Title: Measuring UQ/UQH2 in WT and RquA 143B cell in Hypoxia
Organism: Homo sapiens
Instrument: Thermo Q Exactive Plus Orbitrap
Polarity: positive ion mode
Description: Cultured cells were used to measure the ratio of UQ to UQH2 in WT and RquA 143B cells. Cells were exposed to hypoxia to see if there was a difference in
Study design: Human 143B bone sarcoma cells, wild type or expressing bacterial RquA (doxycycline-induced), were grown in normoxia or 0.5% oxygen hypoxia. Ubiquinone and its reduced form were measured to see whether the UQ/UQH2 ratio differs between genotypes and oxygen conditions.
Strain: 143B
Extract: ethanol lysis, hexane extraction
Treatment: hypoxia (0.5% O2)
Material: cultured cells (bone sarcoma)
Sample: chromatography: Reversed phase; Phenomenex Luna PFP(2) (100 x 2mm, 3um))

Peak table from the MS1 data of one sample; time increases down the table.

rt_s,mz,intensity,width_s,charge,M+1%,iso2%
25,902.563,4.8e4,2,-,-,-
25,941.492,3.6e4,6,-,-,-
25,846.506,8.0e4,10,-,-,-
25,906.593,4.3e4,2,-,-,-
25,876.532,3.6e4,1,-,-,-
25,848.495,8.2e4,2,-,-,-
25,849.012,6.1e4,2,-,-,-
25,860.497,6.0e4,4,-,-,-
25,826.997,9.7e4,3,-,-,-
25,892.512,3.8e4,2,-,-,-
25,804.985,1.6e5,3,-,-,-
25,888.540,9.0e4,3,-,-,-
25,885.547,4.4e4,2,-,-,-
25,781.056,3.9e4,9,-,-,-
25,872.545,3.8e4,3,-,-,-
25,854.556,3.8e4,4,-,-,-
25,857.569,3.7e4,1,-,-,-
26,804.471,1.8e5,2,-,-,-
26,740.927,4.4e4,2,-,-,-
26,910.538,3.9e4,8,-,-,-
26,738.555,9.6e4,2,-,-,-
26,695.925,7.4e4,1,-,-,-
26,870.533,4.3e4,2,-,-,-
26,609.348,5.0e4,1,-,-,-
26,886.533,5.0e4,3,-,-,-
26,718.907,6.7e4,2,-,-,-
26,739.956,6.4e4,3,-,-,-
26,779.557,6.0e4,1,-,-,-
26,827.505,5.6e4,3,-,-,-
26,849.515,4.8e4,3,-,-,-
26,686.413,5.7e4,2,1,31,-
26,871.033,3.9e4,2,-,-,-
26,653.875,3.8e4,2,-,-,-
26,674.409,3.6e4,3,-,-,-
26,805.489,5.7e4,3,-,-,-
26,708.420,3.8e4,1,-,-,-
26,826.500,1.2e5,4,-,-,-
26,717.941,1.0e5,3,-,-,-
26,674.883,9.4e4,3,1,30,-
26,696.896,7.9e4,3,1,38,-
